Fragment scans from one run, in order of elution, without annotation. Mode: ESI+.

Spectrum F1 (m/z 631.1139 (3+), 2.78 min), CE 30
moz: [133.0856, 147.1011, 191.1269, 145.1219, 177.1118, 159.1373, 189.1471, 203.1635, 161.1168, 249.1677]
height: [100, 50, 45, 43, 37, 32, 29, 23, 14, 13]

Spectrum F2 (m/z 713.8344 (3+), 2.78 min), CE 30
moz: [177.1118, 147.1003, 191.1265, 159.1371, 203.1638, 235.1526, 189.1482, 182.6406]
height: [100, 94, 92, 63, 54, 51, 32, 21]

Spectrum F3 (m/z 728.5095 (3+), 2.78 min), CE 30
moz: [177.1118, 191.1275, 159.1376, 1610.2698, 203.1648, 674.3763, 660.6420, 189.1480, 205.1420, 272.3373]
height: [100, 87, 64, 41, 39, 33, 32, 32, 29, 26]

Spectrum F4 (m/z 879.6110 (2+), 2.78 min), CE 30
moz: [133.0856, 145.1218, 147.1008, 159.1368, 177.1110, 191.1273, 1518.6414, 1345.7885, 1131.0845, 1122.0826]
height: [100, 50, 48, 41, 38, 32, 30, 30, 26, 26]

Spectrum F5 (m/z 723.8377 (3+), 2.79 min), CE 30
moz: [1937.9679, 177.1113, 898.6735, 740.5718, 871.7391, 191.1263, 189.1474, 208.3698, 205.1423, 159.1366]
height: [100, 86, 78, 71, 69, 62, 59, 50, 43, 42]

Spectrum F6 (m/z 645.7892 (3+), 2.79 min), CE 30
moz: [133.0857, 147.1013, 191.1266, 177.1122, 159.1371, 145.1221, 203.1627, 189.1481, 205.1429, 1490.5457]
height: [100, 49, 46, 44, 36, 35, 24, 19, 14, 11]

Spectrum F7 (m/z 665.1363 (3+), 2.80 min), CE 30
moz: [147.1012, 191.1271, 145.1217, 159.1370, 177.1111, 205.1431, 203.1635, 695.8745, 189.1472, 851.9061]
height: [100, 78, 67, 60, 59, 43, 28, 28, 25, 23]

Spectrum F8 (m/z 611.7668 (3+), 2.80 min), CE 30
moz: [133.0855, 177.1115, 147.1009, 145.1220, 191.1264, 159.1368, 131.1060, 189.1480, 129.0902, 203.1635]
height: [100, 46, 42, 41, 30, 28, 19, 19, 15, 14]

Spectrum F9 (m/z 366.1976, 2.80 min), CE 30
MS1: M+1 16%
moz: [88.1118, 279.0928, 92.0103]
height: [100, 44, 2]

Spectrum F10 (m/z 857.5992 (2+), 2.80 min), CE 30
moz: [133.0857, 145.1212, 147.1008, 159.1369, 177.1110, 1174.8123, 203.1628, 663.3736, 405.6401, 191.1266]
height: [100, 43, 40, 32, 29, 27, 25, 21, 21, 20]

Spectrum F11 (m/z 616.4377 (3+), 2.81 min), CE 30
moz: [133.0855, 145.1217, 147.1003, 177.1110, 159.1369, 191.1273, 175.1326, 203.1637, 161.1169, 205.1418]
height: [100, 44, 43, 39, 36, 32, 26, 23, 20, 19]

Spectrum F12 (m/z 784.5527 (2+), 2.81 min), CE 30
moz: [133.0858, 145.1217, 177.1111, 147.1008, 159.1369, 191.1275, 203.1627, 1072.9971, 755.3551, 518.3323]
height: [100, 70, 51, 48, 46, 38, 34, 30, 24, 23]

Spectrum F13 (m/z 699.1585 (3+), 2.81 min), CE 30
moz: [147.1002, 191.1264, 177.1116, 159.1370, 145.1219, 1566.5870, 1440.0646, 1072.4143, 887.7363, 217.1807]
height: [100, 92, 83, 81, 55, 46, 44, 42, 40, 30]

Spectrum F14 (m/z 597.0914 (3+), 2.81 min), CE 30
moz: [133.0856, 147.1003, 191.1266, 145.1217, 159.1369, 177.1118, 203.1636, 205.1430, 161.1155, 189.1479]
height: [100, 44, 43, 39, 32, 27, 19, 18, 18, 15]

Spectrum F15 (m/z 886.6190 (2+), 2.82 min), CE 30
moz: [133.0851, 145.1217, 147.1008, 159.1369, 1219.2855, 930.1360, 676.3758, 177.1118, 314.2292, 398.9321]
height: [100, 65, 51, 42, 35, 30, 28, 26, 26, 25]

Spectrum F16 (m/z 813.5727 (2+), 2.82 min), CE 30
moz: [133.0853, 145.1219, 159.1382, 147.1009, 189.1484, 203.1634, 131.1061, 191.1272, 474.4394, 228.8071]
height: [100, 66, 55, 37, 35, 25, 24, 22, 21, 19]

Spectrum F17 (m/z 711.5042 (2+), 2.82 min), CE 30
moz: [133.0851, 145.1219, 103.0750, 147.1014, 159.1378, 191.1266, 101.0957, 203.1637, 101.0594, 177.1110]
height: [100, 61, 59, 54, 53, 38, 37, 28, 26, 23]

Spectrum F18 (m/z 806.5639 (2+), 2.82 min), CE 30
moz: [133.0856, 147.1008, 177.1111, 159.1369, 145.1211, 934.0346, 191.1278, 663.6829, 389.6042, 129.0903]
height: [100, 54, 52, 47, 40, 31, 28, 26, 24, 23]

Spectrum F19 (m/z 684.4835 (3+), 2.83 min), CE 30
moz: [147.1014, 159.1376, 177.1113, 145.1219, 205.1429, 191.1273, 1106.9592, 189.1486, 203.1639, 221.1371]
height: [100, 61, 59, 56, 49, 47, 33, 30, 27, 24]

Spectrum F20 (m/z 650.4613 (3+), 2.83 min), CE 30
moz: [147.1010, 177.1110, 159.1369, 145.1217, 191.1265, 1772.0583, 203.1635, 1562.9006, 189.1471, 549.8680]
height: [100, 97, 79, 63, 63, 33, 32, 32, 32, 27]

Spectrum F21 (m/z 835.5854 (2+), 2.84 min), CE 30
moz: [133.0855, 191.1273, 147.1003, 159.1369, 145.1218, 177.1110, 1245.0596, 900.5368, 888.8542, 203.1626]
height: [100, 50, 48, 46, 37, 28, 25, 23, 23, 21]

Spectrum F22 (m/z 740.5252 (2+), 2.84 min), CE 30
moz: [133.0857, 145.1215, 103.0752, 159.1376, 191.1283, 147.1016, 203.1648, 131.1068, 189.1474, 129.0902]
height: [100, 62, 53, 39, 38, 37, 29, 28, 22, 21]

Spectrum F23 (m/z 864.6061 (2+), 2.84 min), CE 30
moz: [133.0856, 159.1370, 145.1216, 147.1010, 191.1272, 1205.0288, 1654.5475, 854.0005, 1034.3853, 286.8248]
height: [100, 66, 57, 55, 47, 28, 28, 27, 27, 26]

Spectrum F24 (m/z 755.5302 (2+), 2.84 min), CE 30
moz: [133.0857, 177.1121, 145.1221, 147.1009, 945.4645, 159.1371, 191.1274, 229.2091, 128.6857, 317.1275]
height: [100, 32, 24, 20, 18, 17, 15, 14, 14, 13]

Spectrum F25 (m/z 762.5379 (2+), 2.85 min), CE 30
moz: [133.0859, 145.1220, 159.1371, 147.1015, 191.1284, 131.1060, 203.1636, 177.1120, 1129.7338, 129.0909]
height: [100, 60, 58, 53, 40, 27, 25, 22, 18, 18]

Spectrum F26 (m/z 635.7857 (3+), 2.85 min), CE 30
moz: [133.0853, 147.1009, 145.1218, 159.1371, 177.1119, 191.1274, 205.1434, 131.1062, 203.1641, 1235.8062]
height: [100, 64, 44, 41, 40, 36, 25, 22, 22, 18]

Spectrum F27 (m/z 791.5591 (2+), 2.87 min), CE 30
moz: [133.0856, 159.1368, 147.1010, 145.1218, 177.1112, 191.1265, 131.1061, 622.4847, 516.2939, 306.0944]
height: [100, 64, 42, 38, 38, 28, 26, 22, 20, 19]

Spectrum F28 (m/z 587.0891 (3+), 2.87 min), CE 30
moz: [133.0857, 147.1006, 159.1371, 145.1217, 177.1110, 191.1267, 205.1431, 189.1479, 203.1636, 131.1059]
height: [100, 52, 51, 49, 35, 31, 28, 23, 17, 16]

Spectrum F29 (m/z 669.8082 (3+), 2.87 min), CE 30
moz: [147.1008, 191.1267, 177.1120, 159.1375, 1776.8418, 1573.1644, 482.3518, 762.2964, 576.9487, 695.3295]
height: [100, 84, 72, 59, 51, 46, 46, 43, 40, 39]

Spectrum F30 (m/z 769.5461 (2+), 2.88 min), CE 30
moz: [133.0859, 147.1018, 184.0741, 159.1386, 145.1222, 191.1278, 131.1069, 590.7767, 129.0914, 432.4936]
height: [100, 63, 62, 57, 54, 31, 26, 24, 24, 24]

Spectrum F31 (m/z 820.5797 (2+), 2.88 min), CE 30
moz: [133.0851, 145.1218, 159.1369, 549.4893, 547.4727, 147.1007, 177.1110, 191.1263, 1026.2668, 211.2448]
height: [100, 78, 77, 71, 67, 66, 55, 53, 39, 31]

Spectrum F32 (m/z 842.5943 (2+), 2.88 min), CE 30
moz: [133.0851, 159.1368, 147.1008, 177.1113, 145.1219, 203.1638, 191.1273, 1403.9415, 696.3474, 1523.8303]
height: [100, 59, 50, 50, 48, 43, 40, 35, 34, 33]

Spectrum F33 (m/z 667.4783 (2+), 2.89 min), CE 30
moz: [133.0851, 145.1220, 147.1015, 159.1370, 191.1275, 92.0104, 103.0753, 101.0598, 101.0960, 177.1122]
height: [100, 80, 63, 58, 44, 43, 39, 38, 38, 33]

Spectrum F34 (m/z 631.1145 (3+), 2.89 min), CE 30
moz: [133.0854, 191.1266, 177.1117, 147.1007, 159.1369, 205.1421, 145.1218, 1530.2726, 1859.9868, 971.9858]
height: [100, 57, 49, 49, 48, 41, 33, 28, 27, 23]

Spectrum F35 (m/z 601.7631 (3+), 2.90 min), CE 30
moz: [133.0858, 159.1373, 147.1001, 177.1118, 171.1371, 145.1218, 191.1272, 1008.1093, 205.1418, 203.1634]
height: [100, 74, 61, 51, 45, 41, 34, 22, 21, 18]

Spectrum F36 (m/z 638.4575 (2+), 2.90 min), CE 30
moz: [89.0595, 103.0754, 133.0860, 159.1386, 145.1220, 191.1274, 177.1120, 147.1017, 101.0960, 92.0099]
height: [100, 45, 39, 30, 22, 21, 20, 19, 18, 12]

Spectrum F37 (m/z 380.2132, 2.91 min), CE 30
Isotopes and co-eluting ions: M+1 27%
moz: [102.1275, 279.0928, 60.0809]
height: [100, 12, 3]

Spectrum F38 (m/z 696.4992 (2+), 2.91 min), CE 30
moz: [133.0858, 159.1376, 145.1220, 103.0751, 147.1015, 101.0960, 101.0593, 553.3413, 189.1482, 587.9940]
height: [100, 99, 75, 73, 59, 57, 49, 37, 36, 34]

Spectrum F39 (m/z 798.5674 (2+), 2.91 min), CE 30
moz: [133.0852, 147.1011, 159.1369, 1545.6350, 575.9075, 420.3296, 396.5921, 131.1055, 145.1219, 271.6420]
height: [100, 77, 65, 63, 58, 42, 42, 41, 39, 38]

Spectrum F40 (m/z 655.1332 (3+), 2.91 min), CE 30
moz: [147.1008, 177.1110, 1933.1295, 159.1378, 191.1267, 1254.2582, 279.2965, 540.0066, 203.1639, 459.4546]
height: [100, 99, 83, 80, 64, 64, 53, 52, 50, 48]

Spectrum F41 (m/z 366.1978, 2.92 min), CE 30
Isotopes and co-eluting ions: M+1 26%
moz: [88.1118, 279.0931]
height: [100, 45]

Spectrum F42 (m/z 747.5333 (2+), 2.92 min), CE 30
moz: [133.0856, 103.0751, 159.1378, 147.1016, 145.1219, 191.1275, 808.2651, 177.1121, 326.2276, 215.0754]
height: [100, 83, 59, 52, 51, 41, 27, 26, 23, 22]

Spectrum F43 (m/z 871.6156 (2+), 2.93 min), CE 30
moz: [133.0853, 159.1377, 1707.0472, 147.1016, 177.1108, 769.3098, 547.2150, 408.9215, 586.6837, 488.5152]
height: [100, 68, 58, 53, 52, 46, 46, 43, 43, 40]

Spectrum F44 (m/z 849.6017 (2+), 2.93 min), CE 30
moz: [133.0846, 159.1361, 1084.1034, 147.1006, 145.1218, 467.5466, 312.0060, 455.2166, 255.8161, 203.1636]
height: [100, 89, 84, 73, 70, 60, 57, 56, 54, 54]

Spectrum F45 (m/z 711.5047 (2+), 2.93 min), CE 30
moz: [133.0853, 147.1010, 103.0752, 145.1218, 159.1378, 177.1120, 399.3393, 565.3601, 1195.2185, 161.1161]
height: [100, 61, 54, 40, 39, 31, 24, 24, 24, 22]

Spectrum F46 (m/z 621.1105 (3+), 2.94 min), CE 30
moz: [133.0850, 159.1376, 147.1010, 177.1111, 1295.1055, 1293.1912, 145.1218, 377.9997, 291.9138, 353.7237]
height: [100, 62, 54, 46, 43, 39, 32, 30, 30, 29]

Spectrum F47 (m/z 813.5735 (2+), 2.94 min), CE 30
moz: [133.0853, 1619.8633, 1521.2411, 355.7029, 370.4796, 494.3670, 147.1006, 686.8778, 440.7194, 434.2161]
height: [100, 70, 58, 58, 53, 52, 51, 49, 48, 46]

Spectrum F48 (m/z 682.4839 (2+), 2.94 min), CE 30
moz: [133.0859, 103.0752, 147.1017, 159.1368, 101.0596, 280.7497, 773.9611, 970.0165, 870.9201, 177.1120]
height: [100, 67, 45, 40, 39, 32, 32, 32, 32, 31]

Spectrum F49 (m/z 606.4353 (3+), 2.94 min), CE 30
moz: [133.0850, 147.1010, 159.1371, 191.1270, 145.1212, 907.5651, 1085.1838, 396.0621, 203.1627, 307.5628]
height: [100, 61, 57, 44, 33, 32, 31, 30, 29, 25]

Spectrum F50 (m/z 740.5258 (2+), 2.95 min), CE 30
moz: [133.0861, 159.1378, 147.1016, 145.1226, 103.0752, 948.9813, 845.9754, 191.1284, 337.1906, 214.4725]
height: [100, 63, 56, 46, 36, 27, 24, 24, 22, 21]

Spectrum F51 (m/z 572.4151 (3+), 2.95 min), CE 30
moz: [133.0851, 147.1008, 159.1370, 145.1214, 191.1273, 177.1112, 1319.3314, 203.1629, 763.7521, 131.1055]
height: [100, 66, 64, 62, 59, 38, 36, 33, 31, 30]

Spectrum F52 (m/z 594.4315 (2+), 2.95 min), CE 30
moz: [89.0595, 103.0752, 133.0858, 145.1219, 159.1369, 92.0075, 147.1011, 101.0598, 191.1284, 87.0441]
height: [100, 48, 30, 23, 19, 19, 18, 17, 16, 16]

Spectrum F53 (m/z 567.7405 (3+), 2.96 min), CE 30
moz: [133.0852, 1298.3990, 1270.9786, 867.3992, 591.1566, 145.1218, 353.4362, 323.1852, 262.3931, 191.1275]
height: [100, 90, 74, 72, 68, 65, 60, 56, 56, 53]

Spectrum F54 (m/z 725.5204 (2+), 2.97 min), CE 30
moz: [133.0859, 145.1220, 159.1384, 147.1015, 103.0752, 101.0963, 101.0594, 189.1485, 715.9895, 628.9536]
height: [100, 86, 81, 56, 56, 54, 35, 34, 32, 30]

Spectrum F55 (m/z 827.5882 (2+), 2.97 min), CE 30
moz: [133.0851, 145.1213, 1270.0865, 571.4697, 159.1378, 318.9259, 191.1266, 367.7150, 147.1017, 159.9877]
height: [100, 98, 96, 87, 82, 59, 58, 56, 48, 45]

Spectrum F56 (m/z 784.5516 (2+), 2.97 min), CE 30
moz: [1057.6761, 147.1009, 244.3246, 145.1212, 195.7217, 159.1367, 280.4442, 133.0851, 215.0098, 166.4938]
height: [100, 76, 66, 63, 60, 59, 58, 56, 54, 53]

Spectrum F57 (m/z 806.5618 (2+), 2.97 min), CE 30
moz: [133.0853, 147.1010, 159.1377, 145.1220, 763.3302, 1280.3134, 823.2463, 254.4298, 189.1484, 191.1267]
height: [100, 95, 68, 55, 50, 49, 46, 44, 38, 34]

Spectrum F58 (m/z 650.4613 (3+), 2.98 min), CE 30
moz: [1022.0372, 1460.3358, 379.6757, 384.5862, 490.2207, 203.1636, 367.3655, 147.1016, 410.6679, 291.7563]
height: [100, 97, 91, 91, 86, 85, 78, 76, 72, 71]

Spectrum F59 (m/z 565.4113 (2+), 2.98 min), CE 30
moz: [89.0594, 103.0752, 133.0853, 101.0960, 147.1016, 87.0435, 310.3092, 145.1212, 203.1638, 92.0077]
height: [100, 45, 40, 29, 28, 16, 16, 15, 14, 12]

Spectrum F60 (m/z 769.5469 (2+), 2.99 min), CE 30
moz: [133.0859, 147.1009, 159.1377, 145.1227, 565.0912, 203.1638, 436.2823, 356.8288, 911.9289, 236.7625]
height: [100, 73, 66, 51, 48, 48, 45, 45, 45, 42]

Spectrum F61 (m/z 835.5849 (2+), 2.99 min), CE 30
moz: [1088.2698, 133.0851, 147.1007, 963.4188, 272.2098, 145.1218, 537.7578, 479.3361, 416.8866, 383.0900]
height: [100, 95, 91, 83, 79, 76, 69, 69, 66, 63]

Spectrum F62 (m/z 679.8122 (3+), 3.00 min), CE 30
moz: [1772.1073, 145.1212, 191.1264, 1444.6350, 159.1369, 346.9366, 413.7864, 147.1002, 357.2247, 223.6471]
height: [100, 87, 69, 61, 55, 50, 50, 50, 47, 46]

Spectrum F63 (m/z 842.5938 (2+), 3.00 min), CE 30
moz: [133.0852, 1039.1660, 802.6039, 671.3854, 1606.1683, 501.3260, 396.0438, 288.2794, 231.2315, 193.4097]
height: [100, 66, 66, 61, 61, 57, 56, 41, 39, 39]

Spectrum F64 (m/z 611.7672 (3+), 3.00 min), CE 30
moz: [133.0851, 145.1218, 1085.2148, 748.9763, 203.1633, 324.3699, 147.1015, 299.1230, 297.3256, 159.1366]
height: [100, 47, 43, 42, 37, 35, 32, 30, 30, 25]

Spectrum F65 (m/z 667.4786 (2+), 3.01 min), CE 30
moz: [133.0853, 103.0752, 92.0081, 147.1008, 159.1378, 145.1225, 101.0958, 117.0906, 92.0129, 1130.1648]
height: [100, 85, 80, 65, 57, 53, 52, 39, 34, 32]

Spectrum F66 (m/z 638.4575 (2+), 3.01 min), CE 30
moz: [89.0592, 133.0850, 103.0751, 159.1376, 147.1011, 177.1111, 101.0959, 145.1226, 148.8395, 733.6185]
height: [100, 68, 47, 35, 30, 29, 26, 21, 17, 17]

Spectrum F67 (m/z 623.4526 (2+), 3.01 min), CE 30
moz: [89.0595, 103.0752, 145.1220, 159.1370, 133.0853, 101.0960, 147.1016, 92.0111, 87.0435, 247.1770]
height: [100, 39, 38, 38, 36, 24, 17, 17, 15, 15]

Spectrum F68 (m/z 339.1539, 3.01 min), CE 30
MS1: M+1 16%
moz: [62.9818, 339.1519, 92.0084, 77.9687, 277.1533]
height: [100, 42, 14, 6, 5]

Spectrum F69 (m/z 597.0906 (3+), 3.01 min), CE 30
moz: [133.0852, 177.0875, 159.1375, 145.1218, 1367.7046, 1171.8564, 147.1003, 1099.7333, 446.1169, 211.2466]
height: [100, 92, 67, 50, 49, 47, 45, 45, 44, 34]

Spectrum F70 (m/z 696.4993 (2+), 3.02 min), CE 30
moz: [103.0753, 133.0859, 147.1010, 159.1367, 1085.4014, 191.1285, 145.1219, 1086.0278, 534.9031, 1357.7319]
height: [100, 91, 66, 43, 41, 34, 33, 33, 32, 30]

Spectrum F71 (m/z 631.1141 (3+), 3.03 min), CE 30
moz: [133.0851, 159.1374, 177.1112, 191.1286, 147.1009, 145.1218, 690.8277, 225.2622, 350.9659, 450.3744]
height: [100, 54, 51, 44, 39, 39, 33, 26, 26, 25]

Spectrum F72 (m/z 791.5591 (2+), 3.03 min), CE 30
moz: [133.0853, 1422.8760, 1189.8718, 1172.3583, 147.1016, 1088.5906, 191.1267, 145.1217, 429.3456, 159.1377]
height: [100, 45, 39, 39, 37, 37, 34, 34, 29, 28]

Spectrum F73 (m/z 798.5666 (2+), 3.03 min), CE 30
moz: [133.0852, 537.2192, 191.1275, 467.3636, 184.5401, 197.7801, 190.4917, 147.1002, 143.4235, 111.0760]
height: [100, 92, 85, 83, 68, 67, 57, 56, 53, 41]

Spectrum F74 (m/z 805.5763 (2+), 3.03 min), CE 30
moz: [145.1219, 798.8691, 303.2419, 469.1035, 334.4876, 159.1371, 180.7976, 147.1002, 132.6213, 133.0858]
height: [100, 94, 91, 87, 83, 83, 71, 69, 59, 50]

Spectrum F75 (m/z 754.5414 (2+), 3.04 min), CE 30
moz: [159.1377, 145.1224, 161.1171, 982.3841, 254.0212, 201.0224, 127.2121, 410.9184, 267.2325, 179.5573]
height: [100, 63, 59, 57, 54, 51, 50, 50, 47, 46]

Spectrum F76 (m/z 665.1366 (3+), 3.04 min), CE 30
moz: [147.1009, 722.5192, 846.5365, 657.2409, 537.1495, 177.1110, 145.1211, 191.1275, 147.6674]
height: [100, 85, 84, 80, 72, 72, 68, 57, 42]

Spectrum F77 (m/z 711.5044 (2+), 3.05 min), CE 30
moz: [133.0853, 103.0752, 159.1377, 147.1010, 101.0594, 145.1219, 1337.8309, 832.7795, 131.1070, 231.8899]
height: [100, 52, 51, 48, 42, 34, 32, 29, 28, 27]

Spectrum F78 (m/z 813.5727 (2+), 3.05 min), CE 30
moz: [133.0851, 695.0050, 741.4590, 1258.2297, 147.1008, 433.4739, 709.1844, 482.1757, 361.7564, 219.7794]
height: [100, 71, 62, 60, 58, 58, 56, 52, 47, 43]

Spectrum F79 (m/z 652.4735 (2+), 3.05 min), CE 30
moz: [92.0123, 145.1212, 103.0755, 133.0857, 159.1379, 101.0956, 695.9849, 147.1014, 1091.9270, 182.3537]
height: [100, 79, 77, 71, 68, 49, 41, 39, 36, 36]

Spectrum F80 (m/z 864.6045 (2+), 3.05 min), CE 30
moz: [133.0851, 354.5077, 694.8699, 1575.5394, 147.1007, 539.4302, 247.3160, 159.1369, 145.1220, 132.0408]
height: [100, 97, 89, 87, 87, 79, 61, 53, 52, 47]

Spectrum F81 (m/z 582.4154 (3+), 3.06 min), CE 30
moz: [1003.2399, 133.0852, 159.1366, 243.1721, 155.1275, 171.3601, 145.1217, 168.4284]
height: [100, 78, 69, 57, 45, 44, 43, 43]

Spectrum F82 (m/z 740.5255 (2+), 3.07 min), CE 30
moz: [133.0854, 103.0748, 159.1370, 147.1016, 145.1222, 874.7123, 926.4626, 481.5699, 177.1123, 938.8314]
height: [100, 67, 67, 50, 46, 43, 43, 41, 40, 38]

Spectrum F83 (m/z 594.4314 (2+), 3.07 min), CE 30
moz: [89.0596, 103.0752, 133.0859, 92.0091, 159.1378, 101.0955, 145.1218, 147.1015, 730.0505, 578.4786]
height: [100, 47, 36, 26, 24, 24, 23, 19, 18, 16]

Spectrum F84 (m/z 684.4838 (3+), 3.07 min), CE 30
moz: [1656.5659, 617.0768, 372.5170, 184.2234, 191.1261, 147.1003, 170.4068, 215.8523, 143.5524]
height: [100, 71, 62, 59, 53, 47, 47, 46, 43]

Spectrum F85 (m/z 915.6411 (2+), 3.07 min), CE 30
moz: [676.2459, 1132.4764, 623.3307, 935.2153, 593.8945, 396.3499, 174.1293, 133.0843, 145.1221, 159.7312]
height: [100, 99, 93, 88, 82, 77, 65, 65, 58, 55]

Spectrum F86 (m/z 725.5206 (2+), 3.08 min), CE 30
moz: [159.1383, 103.0752, 133.0858, 147.1015, 145.1218, 386.6471, 610.2470, 203.1647, 218.3722, 350.7578]
height: [100, 77, 64, 52, 49, 40, 40, 38, 37, 37]

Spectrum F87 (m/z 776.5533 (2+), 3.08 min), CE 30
moz: [159.1376, 147.1008, 968.7755, 1274.9432, 133.0846, 461.6195, 530.8389, 316.9783, 274.0121, 291.7499]
height: [100, 98, 79, 67, 59, 59, 59, 53, 53, 49]

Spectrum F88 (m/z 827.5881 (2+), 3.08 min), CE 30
moz: [1089.6868, 876.4929, 857.5967, 1043.4805, 872.2413, 1280.5059, 159.1368, 540.6212, 147.1008, 551.0143]
height: [100, 91, 91, 90, 89, 87, 74, 72, 69, 68]

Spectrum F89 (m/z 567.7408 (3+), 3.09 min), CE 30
moz: [133.0852, 1525.8760, 521.8625, 701.2155, 159.1369, 272.5663, 333.2146, 177.1121, 191.1286, 147.1009]
height: [100, 92, 88, 79, 76, 72, 70, 68, 67, 62]

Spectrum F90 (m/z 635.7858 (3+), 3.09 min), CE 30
moz: [133.0850, 1095.3361, 397.3708, 191.1267, 147.1000, 159.1366, 287.8606, 182.3224, 154.2126]
height: [100, 84, 71, 68, 60, 53, 53, 50, 46]

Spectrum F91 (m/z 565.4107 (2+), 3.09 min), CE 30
moz: [89.0595, 133.0859, 92.0074, 103.0752, 159.1376, 147.1015, 482.7349, 101.0958, 620.2573, 649.6862]
height: [100, 82, 68, 52, 37, 29, 29, 26, 25, 24]

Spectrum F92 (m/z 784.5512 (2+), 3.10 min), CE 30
moz: [776.3472, 804.8988, 771.1120, 159.1369, 191.1275, 147.1007, 145.1216, 175.6625, 158.2379, 133.7149]
height: [100, 97, 86, 78, 71, 70, 56, 52, 50, 50]

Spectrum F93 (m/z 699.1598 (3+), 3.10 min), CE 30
moz: [1487.9696, 1744.3375, 849.7777, 695.4855, 1283.9744, 1359.8264, 696.5544, 334.6261, 541.0433, 490.4049]
height: [100, 93, 92, 87, 86, 86, 81, 69, 67, 66]

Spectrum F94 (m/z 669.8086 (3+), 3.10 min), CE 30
moz: [1343.8928, 697.1891, 371.0403, 553.2126, 837.8841, 751.1792, 159.1378, 284.0129, 418.7331, 182.2328]
height: [100, 93, 91, 91, 91, 89, 82, 74, 72, 60]

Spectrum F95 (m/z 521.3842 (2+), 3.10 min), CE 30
moz: [89.0594, 103.0751, 159.1368, 694.9217, 276.9451, 101.0951, 119.4449, 191.3733, 157.8782, 594.2648]
height: [100, 41, 40, 38, 34, 34, 34, 33, 32, 32]

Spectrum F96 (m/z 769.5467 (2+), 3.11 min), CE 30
moz: [133.0859, 147.1017, 1058.8529, 177.1121, 165.5824, 1085.5886, 146.4328, 257.9145, 274.1136, 167.1834]
height: [100, 64, 63, 60, 55, 55, 54, 53, 52, 51]

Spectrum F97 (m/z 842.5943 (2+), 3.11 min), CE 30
moz: [159.1378, 1260.7161, 1167.8004, 1015.9396, 713.9609, 398.8580, 317.8594, 224.2664, 133.0851, 147.1009]
height: [100, 99, 97, 91, 81, 71, 61, 53, 52, 47]

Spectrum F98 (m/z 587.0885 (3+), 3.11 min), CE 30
moz: [133.0851, 147.1008, 1163.0051, 1757.1213, 159.1367, 1187.2167, 652.7834, 1268.0206, 369.7967, 483.1829]
height: [100, 70, 60, 58, 56, 55, 55, 52, 45, 38]

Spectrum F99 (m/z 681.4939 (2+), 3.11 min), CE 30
moz: [159.1377, 145.1220, 103.0748, 101.0958, 832.9869, 445.6530, 148.0060, 133.0852, 101.0593, 96.2464]
height: [100, 83, 75, 74, 60, 57, 56, 51, 47, 46]

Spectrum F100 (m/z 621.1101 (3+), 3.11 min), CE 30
moz: [1271.5870, 1386.3195, 133.0851, 651.5106, 340.2192, 356.4968, 433.0334, 428.2699, 145.1219, 130.8943]
height: [100, 99, 92, 91, 76, 75, 75, 73, 72, 69]

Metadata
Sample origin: Mus musculus
MS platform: Thermo Q Exactive Orbitrap
Preparation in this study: Modified Folch extraction (methanol/chloroform/water 5:5:2) with internal standards; UHPLC on Accucore C30 column, Q Exactive Orbitrap, positive mode, full MS 200-2000 m/z with data-dependent MS2.
Treatment: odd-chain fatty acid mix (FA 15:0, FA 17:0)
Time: 96 h
Material: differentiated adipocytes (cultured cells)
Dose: 100 uM
Strain: 3T3-L1
Genotype: wild type
Dataset: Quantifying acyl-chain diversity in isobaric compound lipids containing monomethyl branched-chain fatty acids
